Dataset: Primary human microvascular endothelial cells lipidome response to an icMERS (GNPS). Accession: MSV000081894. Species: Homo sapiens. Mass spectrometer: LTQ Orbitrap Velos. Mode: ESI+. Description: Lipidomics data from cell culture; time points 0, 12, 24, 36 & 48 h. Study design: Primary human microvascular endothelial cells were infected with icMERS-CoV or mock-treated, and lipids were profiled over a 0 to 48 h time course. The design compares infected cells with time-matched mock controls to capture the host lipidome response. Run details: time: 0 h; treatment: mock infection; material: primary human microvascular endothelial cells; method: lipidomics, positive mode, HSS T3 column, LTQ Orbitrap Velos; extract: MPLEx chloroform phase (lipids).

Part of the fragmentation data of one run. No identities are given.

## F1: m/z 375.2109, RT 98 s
peak_list = [(357.0699, 100), (358.2948, 58), (340.3867, 27), (177.1228, 22), (312.3322, 20), (317.3270, 17), (277.2018, 15), (123.1154, 15), (269.2570, 15), (284.9773, 15)]

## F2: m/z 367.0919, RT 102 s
peak_list = [(309.0082, 100), (349.3100, 61), (340.1240, 33), (321.2302, 13), (307.1690, 10), (293.3189, 10), (237.1809, 7), (153.1800, 7), (350.4025, 6), (165.2029, 6)]

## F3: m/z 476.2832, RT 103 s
peak_list = [(459.3109, 100), (460.3573, 63), (347.3130, 41), (432.4282, 32), (403.3585, 26), (433.4397, 21), (419.4100, 19), (414.2272, 18), (393.2961, 17), (131.0572, 16)]

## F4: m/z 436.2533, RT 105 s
peak_list = [(391.3090, 100), (418.3522, 88), (419.1397, 47), (123.1194, 45), (401.1589, 39), (377.1116, 27), (97.1107, 26), (169.1049, 24), (306.2206, 24), (141.0543, 23)]

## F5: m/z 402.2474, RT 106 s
peak_list = [(386.4193, 100), (385.4310, 61), (358.2372, 57), (358.9882, 46), (315.1024, 31), (272.0193, 29), (368.4148, 27), (340.3283, 26), (343.2047, 25), (298.1656, 23)]

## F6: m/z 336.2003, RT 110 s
peak_list = [(319.2374, 100), (291.1617, 69), (318.3061, 49), (300.2677, 24), (262.9918, 17), (101.1357, 15), (166.1077, 12), (278.3165, 11), (85.0675, 10), (266.1385, 9)]

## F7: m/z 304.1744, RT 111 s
peak_list = [(287.1902, 100), (259.1762, 54), (269.3097, 25), (95.0719, 23), (241.1924, 23), (286.3192, 19), (125.1115, 11), (115.0783, 11), (263.1081, 11), (268.3291, 9)]

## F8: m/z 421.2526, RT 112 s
peak_list = [(376.2461, 100), (403.2543, 80), (404.3266, 18), (370.1616, 14), (155.0930, 13), (359.2952, 11), (291.1857, 10), (323.1569, 9), (311.2617, 9), (358.2552, 8)]

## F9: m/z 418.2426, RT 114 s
peak_list = [(401.2914, 100), (355.2116, 66), (373.1849, 60), (400.2108, 42), (383.2426, 39), (181.0977, 20), (157.0477, 17), (313.3737, 17), (359.0077, 16), (197.1565, 13)]

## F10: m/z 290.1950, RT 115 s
peak_list = [(273.1292, 100), (227.1641, 18), (272.2021, 8), (169.1857, 8), (255.2379, 6), (245.1903, 5)]

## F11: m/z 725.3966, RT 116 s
peak_list = [(708.3109, 100), (340.1590, 36), (707.1120, 33), (295.7173, 24), (666.8019, 22), (279.2075, 21), (632.1981, 20), (540.2049, 20), (639.9049, 15), (534.3597, 15)]

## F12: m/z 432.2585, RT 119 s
peak_list = [(416.2874, 100), (415.3716, 89), (388.2953, 40), (303.1781, 36), (398.2488, 24), (369.4003, 23), (387.3498, 23), (370.4449, 23), (320.9840, 22), (389.1391, 22)]

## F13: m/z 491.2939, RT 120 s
peak_list = [(473.3861, 100), (474.3376, 33), (428.1186, 22), (445.3228, 21), (431.0444, 21), (123.1325, 16), (352.9362, 14), (389.0664, 13), (361.2639, 12), (401.2516, 12)]

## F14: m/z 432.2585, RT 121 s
peak_list = [(415.2998, 100), (387.3390, 35), (369.2509, 33), (397.0833, 27), (414.2366, 19), (355.2741, 12), (167.1264, 10), (113.0688, 10), (404.2832, 9), (123.0553, 9)]

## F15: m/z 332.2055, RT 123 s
peak_list = [(315.1879, 100), (269.2033, 33), (287.2312, 25), (314.1472, 17), (113.0740, 12), (255.1478, 10), (157.0851, 8), (296.3394, 7), (274.3259, 6), (123.1354, 6)]

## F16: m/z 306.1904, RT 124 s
peak_list = [(289.2492, 100), (288.2087, 91), (261.3032, 44), (111.1529, 24), (243.1175, 23), (169.0471, 20), (263.9485, 15), (203.2416, 14), (123.1589, 11), (262.8376, 10)]

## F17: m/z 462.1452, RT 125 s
peak_list = [(445.2882, 100), (399.2229, 21), (427.4534, 10), (417.2381, 9), (332.3837, 6), (113.1154, 4), (99.1132, 4), (123.1654, 4), (402.7137, 4), (121.0973, 4)]

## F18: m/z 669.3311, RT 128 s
peak_list = [(652.2418, 100), (295.3217, 69), (340.0465, 22), (650.7088, 8), (565.3643, 8), (571.0925, 7), (539.0746, 6), (312.7822, 6), (625.4149, 6), (517.3547, 6)]

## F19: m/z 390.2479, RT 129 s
peak_list = [(345.1987, 100), (327.1828, 66), (373.1695, 64), (259.9872, 25), (355.1800, 22), (306.3296, 20), (330.1292, 17), (169.1853, 15), (137.1788, 14), (372.1755, 12)]

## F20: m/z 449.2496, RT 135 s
peak_list = [(433.2220, 100), (432.4072, 69), (320.2379, 68), (415.2119, 44), (405.3267, 37), (387.0408, 34), (99.0678, 29), (390.2106, 26), (157.1387, 26), (113.0405, 24)]

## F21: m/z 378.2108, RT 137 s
peak_list = [(99.0526, 100), (315.1981, 69), (97.1309, 62), (123.0975, 60), (360.2802, 58), (361.2187, 58), (248.0589, 53), (113.0908, 50), (101.1079, 35), (287.2072, 30)]

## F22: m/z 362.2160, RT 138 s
peak_list = [(345.2140, 100), (317.0384, 40), (344.3093, 32), (115.0472, 20), (232.1396, 14), (299.1999, 14), (113.1098, 14), (99.1060, 13), (264.8712, 9), (347.3148, 8)]

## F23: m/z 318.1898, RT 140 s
peak_list = [(301.2030, 100), (273.0816, 25), (157.0644, 23), (255.1659, 19), (300.2142, 18), (99.1166, 16), (113.0164, 12), (215.1834, 9), (155.1905, 7), (223.2719, 7)]

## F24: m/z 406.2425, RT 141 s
peak_list = [(389.2248, 100), (276.2994, 97), (388.3019, 56), (343.1036, 56), (361.3156, 51), (219.1948, 30), (371.1906, 30), (169.1445, 29), (378.3450, 28), (123.0408, 28)]

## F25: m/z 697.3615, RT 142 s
peak_list = [(323.3972, 100), (680.3850, 65), (679.4869, 31), (340.1152, 21), (512.5552, 18), (581.2993, 13), (352.1661, 9), (567.3752, 7), (322.1020, 7), (563.1642, 6)]

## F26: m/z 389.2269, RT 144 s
peak_list = [(371.2650, 100), (372.3783, 94), (344.3014, 34), (115.0587, 33), (306.1201, 24), (361.2391, 22), (345.1271, 19), (346.2076, 17), (298.3442, 17), (343.1204, 17)]

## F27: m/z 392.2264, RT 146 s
peak_list = [(374.3016, 100), (280.1891, 94), (375.3615, 73), (113.1308, 70), (149.0854, 60), (347.2119, 48), (357.3145, 47), (262.2266, 45), (329.2556, 43), (279.1303, 37)]

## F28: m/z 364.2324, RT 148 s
peak_list = [(346.1491, 100), (169.1519, 67), (301.1426, 50), (347.1901, 46), (251.0892, 24), (234.2841, 22), (319.1271, 21), (115.1161, 20), (157.0501, 20), (99.0736, 16)]

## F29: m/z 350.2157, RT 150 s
peak_list = [(332.4035, 100), (333.2458, 55), (305.2452, 36), (99.1328, 27), (220.1845, 24), (287.2573, 24), (171.1794, 23), (169.1022, 21), (253.0658, 17), (219.2409, 15)]

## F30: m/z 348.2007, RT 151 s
peak_list = [(330.3868, 100), (331.2273, 91), (303.1770, 45), (285.1181, 36), (113.1302, 33), (232.2521, 30), (288.0439, 26), (218.1404, 24), (195.1966, 19), (271.3075, 19)]

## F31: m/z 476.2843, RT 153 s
peak_list = [(459.1709, 100), (413.2725, 43), (346.2762, 41), (458.0920, 38), (441.0149, 31), (431.3674, 27), (288.2181, 12), (430.7213, 11), (99.1310, 11), (157.1354, 11)]

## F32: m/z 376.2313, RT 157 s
peak_list = [(278.8517, 100), (296.8620, 24), (99.0435, 14), (198.8968, 14), (165.1653, 13), (116.9347, 11), (263.2911, 11), (260.1947, 10), (238.0791, 10)]

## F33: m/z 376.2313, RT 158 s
peak_list = [(359.2682, 100), (331.0960, 62), (341.2962, 37), (99.1093, 32), (313.1129, 31), (157.1514, 22), (127.1680, 22), (113.0466, 19), (181.0553, 15), (125.1497, 15)]

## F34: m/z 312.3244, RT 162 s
peak_list = [(294.1376, 100), (254.2379, 71), (295.1940, 47), (267.2430, 30), (277.1956, 14), (256.1111, 11), (268.2301, 10), (169.2113, 8), (280.2122, 8), (255.1742, 7)]

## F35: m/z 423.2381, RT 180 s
peak_list = [(405.3123, 100), (414.6794, 67), (406.3921, 23), (415.4247, 21), (377.3194, 14), (387.2471, 9), (367.3109, 9), (378.2265, 8), (323.2770, 7), (363.3626, 6)]

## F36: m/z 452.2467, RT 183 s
peak_list = [(435.3426, 100), (434.2986, 55), (443.7744, 41), (407.3941, 24), (113.0093, 23), (99.0222, 21), (123.0764, 14), (417.3114, 12), (97.0766, 12), (157.0763, 11)]

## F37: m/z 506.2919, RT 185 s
peak_list = [(489.2693, 100), (488.5360, 63), (471.3190, 43), (497.7396, 38), (157.0354, 34), (376.2244, 31), (455.2718, 25), (123.0781, 25), (443.1954, 24), (169.1593, 18)]

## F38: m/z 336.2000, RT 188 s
peak_list = [(318.1843, 100), (319.1483, 67), (115.0536, 25), (169.0611, 25), (301.2225, 24), (123.0493, 21), (101.0136, 12), (111.1329, 12), (157.1518, 11), (290.2708, 10)]

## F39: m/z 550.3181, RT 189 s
peak_list = [(533.3489, 100), (532.6038, 83), (515.3000, 52), (420.3621, 49), (541.7852, 32), (377.0586, 24), (123.0689, 24), (157.0233, 22), (499.2867, 22), (483.3607, 17)]

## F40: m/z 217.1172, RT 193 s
peak_list = [(138.0910, 100), (217.1206, 95), (98.0594, 63), (172.0963, 53), (123.0798, 19), (111.0673, 17), (155.0699, 12), (175.1108, 12), (154.1221, 12), (156.1011, 10)]

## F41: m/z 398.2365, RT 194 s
peak_list = [(363.2171, 100), (380.2083, 95), (381.2227, 74), (390.2919, 33), (389.4426, 30), (353.2964, 21), (362.3507, 21), (328.6953, 19), (329.3642, 16), (295.2061, 15)]

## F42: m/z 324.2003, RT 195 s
peak_list = [(306.1957, 100), (307.1737, 28), (289.1279, 27), (279.2460, 19), (288.3052, 13), (278.2398, 11), (296.3115, 10), (266.1146, 6), (265.1941, 6), (316.1777, 6)]

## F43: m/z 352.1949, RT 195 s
peak_list = [(334.2538, 100), (289.0445, 47), (113.0685, 35), (97.0342, 21), (101.0436, 16), (111.1389, 11), (123.1003, 11), (99.1096, 11), (131.1239, 10), (255.2007, 10)]

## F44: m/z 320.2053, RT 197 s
peak_list = [(113.0592, 100), (97.0643, 36), (127.0749, 27), (99.0435, 19), (123.0798, 18), (101.0592, 16), (111.0799, 15), (237.1225, 13), (109.1008, 13), (99.0799, 13)]

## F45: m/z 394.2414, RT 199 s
peak_list = [(376.3004, 100), (377.1972, 49), (318.1443, 26), (375.3256, 19), (331.1534, 12), (359.2716, 11), (99.0575, 11), (123.0738, 10), (209.1062, 9), (97.0914, 9)]

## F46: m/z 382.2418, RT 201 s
peak_list = [(364.3144, 100), (365.2388, 27), (337.2944, 17), (346.3466, 14), (347.2162, 10), (350.3376, 9), (141.1012, 8), (327.1863, 6), (123.0951, 6), (263.2231, 5)]

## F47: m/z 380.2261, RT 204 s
peak_list = [(362.2001, 100), (335.1986, 92), (363.1524, 28), (268.1421, 23), (123.0215, 18), (345.1693, 16), (334.1888, 14), (97.0862, 10), (115.1105, 7), (317.2161, 6)]

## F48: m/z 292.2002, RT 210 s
peak_list = [(275.1045, 100), (209.1230, 64), (274.2422, 42), (131.0573, 40), (210.0576, 19), (169.0953, 17), (257.1864, 11), (101.1348, 8), (145.0952, 7), (219.2630, 6)]

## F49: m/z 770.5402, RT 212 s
peak_list = [(753.5194, 100), (752.6210, 15), (735.6257, 14), (394.2599, 14), (395.2622, 11), (393.2457, 9), (377.3321, 8), (717.5423, 7), (738.5142, 7), (378.1810, 5)]

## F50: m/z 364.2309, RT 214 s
peak_list = [(346.2470, 100), (308.1956, 24), (280.1638, 20), (292.2015, 18), (280.0581, 8), (113.0589, 7), (137.0950, 6), (318.1804, 6), (121.1011, 5), (97.0640, 5)]

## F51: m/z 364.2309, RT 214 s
peak_list = [(346.2420, 100), (364.2315, 24), (347.2071, 24), (308.1804, 17), (329.2271, 10), (328.3144, 9), (280.1253, 7), (292.2450, 6), (97.0539, 6), (318.3352, 5)]

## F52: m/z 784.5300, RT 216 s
peak_list = [(184.0728, 100), (133.0854, 60), (124.9987, 7), (177.1109, 7), (131.0702, 5), (322.6771, 5), (375.1436, 5), (236.1039, 5), (685.0112, 4), (184.1098, 4)]

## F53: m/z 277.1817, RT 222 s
peak_list = [(221.1165, 100), (165.0540, 23), (193.1221, 9), (203.1175, 8), (149.0592, 7), (137.0592, 5), (221.1488, 4), (249.1447, 4)]

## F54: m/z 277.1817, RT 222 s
peak_list = [(221.1409, 100), (259.2049, 55), (203.1335, 9), (249.1956, 9), (219.1984, 7), (165.0642, 6), (149.0748, 6), (231.2785, 5), (217.1429, 5), (235.2447, 5)]

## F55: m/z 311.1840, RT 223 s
peak_list = [(293.2095, 100), (195.1251, 30), (265.1845, 16), (275.1896, 12), (251.1768, 10), (237.0598, 9), (279.2145, 9), (123.1180, 9), (253.1844, 7), (193.1545, 7)]

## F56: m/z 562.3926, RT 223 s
peak_list = [(187.1557, 100), (376.2467, 65), (171.1484, 38), (545.3027, 12), (553.8560, 4)]

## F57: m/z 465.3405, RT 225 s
peak_list = [(376.2588, 100), (90.0909, 39), (377.2619, 14), (465.3426, 7)]

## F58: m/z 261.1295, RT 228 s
peak_list = [(261.1319, 100), (243.2140, 41), (233.1998, 6), (219.1327, 6), (203.1810, 6), (139.1426, 5), (205.1590, 5), (201.1687, 5), (217.1360, 5), (229.2621, 3)]

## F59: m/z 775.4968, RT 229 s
peak_list = [(399.2431, 100), (398.2398, 60), (400.2457, 57)]

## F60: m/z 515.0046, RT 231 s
peak_list = [(186.9948, 100), (268.9975, 49), (104.9917, 32)]

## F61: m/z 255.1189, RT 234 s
peak_list = [(181.0712, 100), (123.0400, 59), (237.1560, 45), (137.0428, 41), (195.1214, 23), (187.0290, 16), (197.0945, 12), (138.0430, 9), (173.1060, 7), (223.2042, 7)]

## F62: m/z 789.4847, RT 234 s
peak_list = [(398.2399, 100), (414.2348, 57)]

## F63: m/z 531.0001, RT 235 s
peak_list = [(226.9871, 100), (268.9975, 29), (448.7820, 28), (186.9949, 26), (306.8504, 20), (241.0028, 20), (144.9843, 12), (104.9916, 11), (156.1382, 5), (164.9197, 5)]

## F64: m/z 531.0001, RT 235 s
peak_list = [(472.9966, 100), (486.9979, 58), (449.1318, 17), (471.5283, 8), (367.1126, 8)]

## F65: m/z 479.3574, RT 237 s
peak_list = [(104.0745, 100), (376.2460, 13), (390.2482, 8), (461.3125, 5), (397.1392, 5), (419.3008, 4)]

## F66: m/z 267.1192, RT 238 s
peak_list = [(249.1784, 100), (209.0942, 61), (197.1047, 52), (193.1032, 51), (179.1391, 28), (231.2137, 23), (207.1056, 17), (185.0142, 17), (123.0928, 14), (169.1788, 12)]

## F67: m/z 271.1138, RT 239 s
peak_list = [(197.0660, 100), (139.0572, 46), (253.1412, 40), (137.0397, 33), (183.0630, 25), (211.1982, 18), (123.0848, 16), (239.2235, 15), (181.1729, 15), (254.1555, 15)]

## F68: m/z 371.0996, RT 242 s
peak_list = [(285.0087, 100), (355.0689, 94), (266.9982, 62), (133.0856, 13), (128.9530, 11), (255.1191, 11), (281.0498, 10), (299.0613, 6), (149.0444, 5), (183.0620, 5)]

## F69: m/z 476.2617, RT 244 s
peak_list = [(459.3372, 100), (387.3333, 27), (377.2771, 18), (376.3420, 18), (458.5070, 8), (369.3855, 6)]

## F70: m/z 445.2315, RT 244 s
peak_list = [(341.0169, 100), (253.1402, 89), (195.0983, 82), (371.2049, 70), (359.0268, 69), (181.0834, 56), (385.2548, 51), (313.1970, 42), (128.9527, 38), (313.1647, 35)]

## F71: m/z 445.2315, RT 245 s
peak_list = [(429.0865, 100), (371.1679, 24), (385.3135, 18), (195.1565, 15), (313.2287, 13), (253.2870, 13), (427.2542, 12), (428.3947, 11), (255.2083, 9), (311.2509, 7)]

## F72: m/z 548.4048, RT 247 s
peak_list = [(171.1487, 100), (172.1522, 65), (173.1639, 27), (377.2615, 5)]

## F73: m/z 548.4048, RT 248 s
peak_list = [(171.1399, 100), (172.1489, 78), (173.1501, 59), (377.3121, 18), (531.4888, 10), (376.3604, 9), (530.4603, 6)]

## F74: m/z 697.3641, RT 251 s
peak_list = [(680.2658, 100), (323.2793, 87), (305.3689, 28), (339.9630, 25), (678.9614, 9), (688.4614, 8)]

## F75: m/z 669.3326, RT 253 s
peak_list = [(652.3392, 100), (651.3998, 26), (340.0051, 19), (277.2152, 5), (650.2329, 5)]

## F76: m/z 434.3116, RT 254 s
peak_list = [(376.3708, 100), (416.2589, 58), (417.4205, 46), (323.0543, 34), (389.3432, 27), (345.2257, 21), (426.2439, 20), (321.0155, 17), (325.0630, 16), (371.2651, 12)]

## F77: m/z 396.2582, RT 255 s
peak_list = [(379.4073, 100), (378.4632, 75), (307.0776, 34), (284.9084, 17), (293.2148, 15), (337.2284, 12), (333.2915, 11), (113.1365, 11), (361.0241, 11), (350.3864, 11)]

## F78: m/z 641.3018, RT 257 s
peak_list = [(624.3461, 100), (267.2519, 44), (623.5831, 22), (340.0006, 19), (633.0505, 9), (622.4989, 7)]

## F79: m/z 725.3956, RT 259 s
peak_list = [(708.3584, 100), (351.3688, 85), (333.3930, 18), (340.0731, 16), (706.6214, 5)]

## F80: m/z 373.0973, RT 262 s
peak_list = [(357.1015, 100), (356.3582, 71), (328.2482, 23), (173.2068, 23), (355.2863, 22), (327.2851, 9), (172.1446, 8), (171.2170, 8), (315.3082, 7), (143.1756, 5)]

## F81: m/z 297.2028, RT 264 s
peak_list = [(227.1100, 100), (195.1113, 18), (279.1874, 6)]

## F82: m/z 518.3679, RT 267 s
peak_list = [(143.1175, 100), (142.1586, 27), (143.1618, 11)]

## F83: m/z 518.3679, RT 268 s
peak_list = [(143.1149, 100), (501.3724, 16), (509.8922, 9)]

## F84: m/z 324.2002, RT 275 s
peak_list = [(306.1409, 100), (255.1904, 56), (307.1772, 55), (289.1350, 43), (193.0497, 41), (140.0952, 36), (240.0922, 33), (173.1217, 29), (267.1806, 23), (293.2135, 23)]

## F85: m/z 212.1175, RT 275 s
peak_list = [(194.2006, 100), (195.2042, 14), (176.1891, 12), (154.0713, 7), (184.2018, 6), (170.1631, 5)]

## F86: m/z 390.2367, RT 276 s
peak_list = [(306.2209, 100), (307.1969, 17), (362.2545, 5)]

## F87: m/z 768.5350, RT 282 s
peak_list = [(133.0853, 100), (177.1109, 15), (99.0798, 11), (143.1058, 11), (290.8268, 5), (454.3758, 4), (417.4759, 4), (465.5342, 4), (263.9360, 4)]

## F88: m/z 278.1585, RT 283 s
peak_list = [(222.1208, 100), (221.1167, 49), (204.7804, 31), (130.1544, 30), (251.9444, 27), (238.8250, 27), (238.8175, 26), (202.8252, 26), (273.0372, 24)]

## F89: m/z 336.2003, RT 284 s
peak_list = [(318.2135, 100), (319.2393, 49), (123.1505, 48), (291.1913, 46), (301.2036, 22), (252.1607, 12), (101.0683, 11), (273.2307, 10), (169.1275, 9), (261.1814, 8)]

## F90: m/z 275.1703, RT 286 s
peak_list = [(258.0924, 100), (257.1251, 82), (219.2038, 72), (240.1454, 18), (153.0918, 14), (233.1854, 14), (215.1551, 14), (217.1606, 11), (247.1696, 11), (149.1356, 8)]

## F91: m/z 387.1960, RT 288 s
peak_list = [(105.0693, 100), (387.1977, 66), (255.1194, 23), (183.0622, 16), (195.0986, 14), (313.1608, 12), (331.1292, 12), (181.0830, 9)]

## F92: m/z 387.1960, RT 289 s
peak_list = [(105.0370, 100), (255.1305, 65), (331.0856, 50), (281.1564, 49), (313.1709, 44), (195.1064, 39), (183.0602, 30), (181.0580, 20), (126.9873, 18), (327.2203, 14)]

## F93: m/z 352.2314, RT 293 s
peak_list = [(289.1094, 100), (334.2466, 66), (113.0349, 56), (97.0489, 38), (99.0447, 22), (111.0728, 21), (255.2377, 17), (131.0606, 13), (335.2211, 10), (123.0547, 9)]

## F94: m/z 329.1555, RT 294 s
peak_list = [(255.1380, 100), (197.0988, 30), (137.0483, 29), (253.0127, 23), (183.0756, 23), (311.1309, 20), (195.0701, 18), (181.0775, 18), (123.0372, 12), (269.2574, 11)]

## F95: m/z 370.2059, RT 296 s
peak_list = [(353.1659, 100), (265.0975, 23), (177.0732, 21), (352.2229, 9), (133.0143, 8), (89.0181, 7), (221.1376, 6)]

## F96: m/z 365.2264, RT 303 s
peak_list = [(320.1955, 100), (140.1427, 14), (233.1514, 12), (347.2576, 11), (249.1432, 11), (307.1460, 10), (357.0026, 8), (149.0573, 7), (295.1921, 7), (338.3217, 7)]

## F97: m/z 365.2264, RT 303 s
peak_list = [(320.2342, 100), (347.2752, 56), (319.1518, 14), (307.1712, 14), (305.2793, 12), (348.2658, 12), (291.1396, 8), (295.3063, 8), (251.1664, 7), (249.2610, 5)]

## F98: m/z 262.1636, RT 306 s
peak_list = [(245.1045, 100), (217.0144, 66), (244.2152, 58), (227.1429, 52), (127.0348, 20), (97.0636, 19), (113.0233, 19), (99.0663, 15), (235.0916, 14), (109.1388, 13)]

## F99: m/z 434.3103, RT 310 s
peak_list = [(376.2902, 100), (416.3703, 28), (389.2245, 27), (425.9696, 15), (381.9853, 10), (399.2166, 10), (417.2744, 9), (315.6792, 8), (371.2808, 7), (329.1718, 6)]

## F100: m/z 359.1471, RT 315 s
peak_list = [(302.1851, 100), (91.0536, 67), (303.1884, 55), (105.0331, 5)]

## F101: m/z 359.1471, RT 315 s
peak_list = [(251.0994, 100), (303.1982, 91), (302.2068, 77), (267.0553, 46), (341.1856, 39), (249.0667, 35), (127.0432, 30), (91.1212, 24), (145.0507, 18), (97.0271, 12)]

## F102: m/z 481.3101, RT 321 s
peak_list = [(405.2579, 100), (392.2486, 100), (387.1782, 77), (423.2789, 56), (463.2785, 49), (464.3152, 48), (369.3333, 41), (157.1059, 24), (181.1105, 19), (215.1519, 17)]

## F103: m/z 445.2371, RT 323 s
peak_list = [(371.2128, 100), (195.0947, 71), (253.1311, 65), (313.1852, 43), (311.1997, 41), (181.0836, 35), (385.2425, 27), (429.1377, 24), (137.0162, 18), (255.1080, 14)]

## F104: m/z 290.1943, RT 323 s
peak_list = [(273.1331, 100), (272.1636, 38), (227.0141, 31), (221.2377, 19), (127.1044, 17), (255.2010, 15), (171.2061, 15), (169.2189, 13), (185.1024, 11), (245.2019, 10)]

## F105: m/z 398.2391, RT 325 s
peak_list = [(381.3054, 100), (380.2862, 96), (297.2255, 42), (353.2716, 27), (352.2492, 25), (351.2646, 24), (338.3163, 22), (363.2272, 18)]

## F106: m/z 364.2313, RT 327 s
peak_list = [(140.1429, 100), (346.2476, 74), (113.0590, 34), (308.1947, 22), (280.1643, 18), (123.0798, 15), (97.0637, 13), (167.1062, 9), (304.2340, 9), (99.0435, 8)]

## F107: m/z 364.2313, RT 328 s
peak_list = [(346.2469, 100), (290.2616, 20), (347.2983, 19), (301.2561, 14), (308.2269, 13), (319.2889, 11), (97.1342, 10), (123.0952, 10), (304.3800, 10), (292.2584, 8)]

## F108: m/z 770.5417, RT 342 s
peak_list = [(753.5513, 100), (395.3724, 75), (752.7426, 70), (394.4473, 50), (740.3885, 45), (741.2238, 33), (629.6733, 29), (707.4919, 28), (735.5370, 28), (762.3129, 23)]

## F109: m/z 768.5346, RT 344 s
peak_list = [(393.3563, 100), (392.2841, 65), (751.5270, 15), (376.4557, 15), (750.6508, 11), (377.3132, 10), (374.4039, 8), (738.1517, 6), (627.6821, 6), (695.5008, 5)]

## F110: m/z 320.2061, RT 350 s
peak_list = [(303.1770, 100), (285.1781, 32), (302.2419, 29), (245.0575, 22), (227.1485, 17), (185.1946, 13), (97.0522, 11), (127.1021, 11), (99.0814, 8), (195.0854, 8)]

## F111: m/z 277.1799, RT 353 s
peak_list = [(221.1166, 100), (149.0592, 13), (165.0541, 13), (245.1502, 7), (259.1674, 6), (259.1322, 6), (109.1008, 6), (249.1456, 4), (155.1062, 4)]

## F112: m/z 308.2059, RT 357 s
peak_list = [(207.0641, 100), (224.1410, 50), (290.1798, 46), (291.1738, 28), (225.1551, 12), (273.1585, 6), (208.1271, 4), (252.1377, 4)]

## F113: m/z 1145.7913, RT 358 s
peak_list = [(897.6411, 100), (978.2203, 86), (1127.7214, 72), (601.3869, 65), (1016.4969, 55), (1058.6781, 53), (1128.6542, 52), (792.5765, 44), (1071.5951, 28), (332.1083, 24)]

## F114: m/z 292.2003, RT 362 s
peak_list = [(209.1140, 100), (274.1311, 80), (275.1817, 64), (210.1432, 37), (222.1430, 25), (221.1507, 25), (113.0424, 12), (236.1810, 10), (235.2231, 9), (234.2540, 7)]

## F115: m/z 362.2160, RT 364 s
peak_list = [(345.2191, 100), (344.2611, 81), (317.2900, 26), (327.2903, 24), (99.1367, 22), (169.1478, 21), (299.2759, 19), (227.2601, 16), (139.0999, 15), (302.2084, 14)]

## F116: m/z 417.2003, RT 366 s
peak_list = [(399.3195, 100), (400.2925, 52), (387.2588, 44), (372.2203, 23), (382.2715, 23), (329.2700, 22), (357.2110, 21), (381.3210, 20), (358.3624, 15), (255.1820, 15)]

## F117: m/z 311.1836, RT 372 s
peak_list = [(293.2099, 100), (195.0838, 23), (265.2488, 16), (251.1626, 15), (253.1921, 15), (275.2137, 12), (123.0396, 11), (279.1798, 10), (237.1989, 8), (223.1399, 7)]

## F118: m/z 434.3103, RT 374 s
peak_list = [(376.2924, 100), (389.3139, 36), (416.3171, 34), (417.3868, 23), (399.2628, 17), (123.1501, 11), (388.1181, 10), (371.2453, 9), (374.3545, 7), (375.2096, 7)]
